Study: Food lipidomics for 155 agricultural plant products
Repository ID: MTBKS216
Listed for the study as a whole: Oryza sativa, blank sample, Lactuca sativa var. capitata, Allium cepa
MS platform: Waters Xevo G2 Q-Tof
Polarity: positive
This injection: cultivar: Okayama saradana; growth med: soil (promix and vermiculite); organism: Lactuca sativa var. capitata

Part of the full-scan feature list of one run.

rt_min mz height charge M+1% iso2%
10.01 188.9592 9.0e2 - - -
10.01 170.1245 7.7e2 - - -
10.01 911.8691 4.5e2 - - -
10.01 910.8660 3.3e2 - - -
10.01 719.4564 3.0e2 - - -
10.01 690.7040 4.4e2 - - -
10.01 796.7856 3.3e2 - - -
10.01 895.5433 3.0e2 - - -
10.02 409.3859 5.3e2 - - -
10.02 847.8097 3.6e2 - - -
10.03 872.5706 9.9e2 - - -
10.03 925.8570 3.1e2 - - -
10.04 545.5066 7.4e2 - - -
10.04 167.0336 7.3e2 - - -
10.04 911.8545 5.1e2 - - -
10.04 714.4691 3.0e2 - - -
10.04 858.8262 1.4e3 - - -
10.04 907.5193 3.4e2 - - -
10.04 139.1200 3.2e2 - - -
10.04 692.5233 3.2e2 - - -
10.05 884.8525 1.3e3 1 78 -
10.05 758.5727 8.2e2 - - -
10.05 713.4968 5.2e2 - - -
10.05 912.8732 3.6e2 - - -
10.06 149.9264 6.4e2 - - -
10.06 151.1234 3.8e2 - - -
10.06 1428.9716 3.7e2 - - -
10.06 1060.9953 1.0e3 - - -
10.07 129.1018 4.3e2 - - -
10.07 859.8043 3.2e2 - - -
10.07 894.5510 3.2e2 - - -
10.07 537.4415 3.2e2 - - -
10.07 714.4902 7.0e2 - - -
10.07 984.9013 3.9e2 - - -
10.07 847.8057 3.6e2 - - -
10.07 909.5379 3.5e2 - - -
10.07 410.3886 3.3e2 - - -
10.08 884.8352 1.3e3 - - -
10.08 1147.8958 7.8e2 - - -
10.08 858.8426 5.4e2 - - -
10.08 1034.9451 3.3e2 - - -
10.08 714.5017 9.5e2 - - -
10.08 1147.8756 4.4e2 - - -
10.08 111.0941 3.2e2 - - -
10.08 911.8736 2.9e2 - - -
10.08 691.5138 5.3e2 - - -
10.08 1062.0253 4.4e2 - - -
10.08 129.1057 3.2e2 - - -
10.09 183.1458 4.8e2 - - -
10.09 984.8858 8.5e2 - - -
10.09 1148.8868 5.9e2 - - -
10.09 171.1323 3.2e2 - - -
10.10 1149.8780 8.4e2 - - -
10.10 782.5680 3.3e2 - - -
10.11 1061.0124 1.1e3 - - -
10.11 780.5454 5.0e2 - - -
10.11 716.5270 4.0e2 - - -
10.11 758.5531 3.7e2 - - -
10.11 985.8995 5.2e2 - - -
10.11 392.2843 3.8e2 - - -
10.11 1148.8594 3.6e2 - - -
10.11 716.5135 3.4e2 - - -
10.11 149.9312 9.2e2 - - -
10.11 1058.9686 8.6e2 - - -
10.11 690.5000 8.1e2 - - -
10.11 1102.0317 4.5e2 - - -
10.12 872.5792 1.5e3 - - -
10.12 170.1283 1.0e3 - - -
10.12 907.5036 6.2e2 - - -
10.12 279.1562 4.0e2 - - -
10.12 886.8284 4.0e2 - - -
10.12 139.1243 4.0e2 - - -
10.12 1034.9065 3.6e2 - - -
10.12 171.1475 3.4e2 - - -
10.12 111.0883 4.6e2 - - -
10.12 1149.9006 3.7e2 - - -
10.13 759.5628 4.2e2 - - -
10.13 784.5626 3.5e2 - - -
10.14 893.5492 7.9e2 - - -
10.14 1427.9487 3.2e2 - - -
10.14 697.4813 2.9e2 - - -
10.14 1147.8631 6.5e2 - - -
10.15 886.8480 6.2e2 - - -
10.15 894.5426 5.4e2 - - -
10.15 118.0818 4.0e2 - - -
10.15 199.1678 3.3e2 - - -
10.15 714.5082 1.0e3 - - -
10.15 873.5813 4.5e2 - - -
10.15 907.5225 3.7e2 1 87 -
10.15 792.5639 3.6e2 - - -
10.16 149.0251 6.8e2 - - -
10.16 673.4783 3.4e2 - - -
10.16 782.5564 3.0e2 - - -
10.16 885.8630 5.7e2 - - -
10.16 695.4629 2.9e2 - - -
10.17 125.1071 5.2e2 - - -
10.17 537.4326 3.6e2 - - -
10.17 111.0923 3.5e2 - - -
10.17 207.1559 3.4e2 - - -
10.17 884.8386 7.9e2 - - -
10.17 758.5607 7.5e2 - - -
10.17 697.4701 5.0e2 - - -
10.17 688.4869 3.5e2 - - -
10.18 536.4280 6.2e2 - - -
10.18 892.5353 4.4e2 - - -
10.18 149.0209 6.0e2 - - -
10.18 887.8444 3.9e2 - - -
10.18 976.9030 4.6e2 - - -
10.19 391.2794 1.3e3 - - -
10.19 712.4928 7.5e2 - - -
10.19 409.3831 4.7e2 - - -
10.19 118.0845 4.6e2 - - -
10.19 691.5076 4.3e2 - - -
10.19 129.0983 3.5e2 - - -
10.19 183.1513 3.3e2 - - -
10.19 1049.9138 1.4e3 - - -
10.19 188.9622 6.9e2 - - -
10.19 1089.9459 4.6e2 1 88 -
10.20 130.0482 4.1e2 - - -
10.20 695.4523 4.1e2 - - -
10.20 155.1135 3.4e2 - - -
10.20 781.5528 3.3e2 - - -
10.21 911.8471 5.2e2 - - -
10.21 170.1311 7.8e2 - - -
10.21 712.4811 4.2e2 - - -
10.22 1050.9204 9.7e2 - - -
10.22 759.5728 4.6e2 - - -
10.22 716.5225 4.1e2 - - -
10.22 715.5165 4.0e2 - - -
10.22 125.1067 9.5e2 - - -
10.22 188.9583 9.4e2 - - -
10.22 170.1263 8.8e2 - - -
10.22 149.0175 4.2e2 - - -
10.23 808.8150 3.8e2 - - -
10.24 714.5089 8.5e2 - - -
10.24 1091.9666 5.9e2 - - -
10.24 886.8469 3.9e2 1 55 -
10.24 893.5414 5.8e2 - - -
10.24 392.2845 5.4e2 - - -
10.24 691.5111 4.3e2 - - -
10.25 149.0276 6.0e2 - - -
10.25 894.5620 3.4e2 - - -
10.25 808.8099 4.8e2 - - -
10.25 129.1008 3.0e2 - - -
10.25 149.0227 7.7e2 - - -
10.25 537.4417 3.7e2 - - -
10.25 429.3706 3.5e2 - - -
10.26 712.4925 6.7e2 - - -
10.26 147.9327 8.1e2 - - -
10.26 169.1332 7.5e2 - - -
10.26 1050.8977 4.9e2 - - -
10.26 1103.0230 3.4e2 - - -
10.26 895.5315 3.3e2 - - -
10.26 894.5425 2.9e2 - - -
10.27 893.5603 3.9e2 - - -
10.28 714.4930 8.8e2 - - -
10.28 392.2906 5.0e2 - - -
10.28 409.3844 4.3e2 - - -
10.28 171.1407 6.0e2 - - -
10.28 241.1983 3.9e2 - - -
10.30 171.1506 3.1e2 - - -
10.30 690.4983 1.0e3 1 37 -
10.30 780.5454 3.1e2 - - -
10.30 1103.0376 3.0e2 1 74 -
10.31 934.8740 4.6e2 - - -
10.31 111.0922 3.2e2 - - -
10.31 241.2101 3.2e2 - - -
10.32 207.1515 4.8e2 - - -
10.32 536.4313 8.4e2 - - -
10.32 129.1042 4.5e2 - - -
10.32 873.5770 3.7e2 - - -
10.33 688.5022 6.3e2 - - -
10.33 409.3808 4.7e2 - - -
10.33 712.4828 4.5e2 - - -
10.33 877.8570 3.6e2 - - -
10.33 139.1234 3.2e2 - - -
10.33 691.5083 3.2e2 - - -
10.34 129.1019 6.1e2 - - -
10.34 536.4257 5.6e2 - - -
10.34 695.4595 4.2e2 - - -
10.34 717.4408 3.0e2 - - -
10.34 125.1027 2.9e2 - - -
10.34 784.5599 2.9e2 - - -
10.34 190.9578 8.3e2 - - -
10.34 877.8667 6.8e2 - - -
10.34 147.9370 5.1e2 - - -
10.34 758.5922 3.1e2 - - -
10.35 860.8410 1.1e3 1 37 -
10.35 819.8122 5.4e2 - - -
10.35 860.8676 3.6e2 - - -
10.35 167.0333 3.3e2 - - -
10.36 837.8419 5.9e2 1 32 -
10.36 279.1597 5.0e2 - - -
10.36 128.1067 3.4e2 - - -
10.37 835.8192 3.7e2 - - -
10.37 758.5387 3.6e2 - - -
10.37 688.4902 3.1e2 - - -
10.37 536.4348 9.0e2 - - -
10.38 960.8946 5.0e2 - - -
10.38 695.4685 3.2e2 - - -
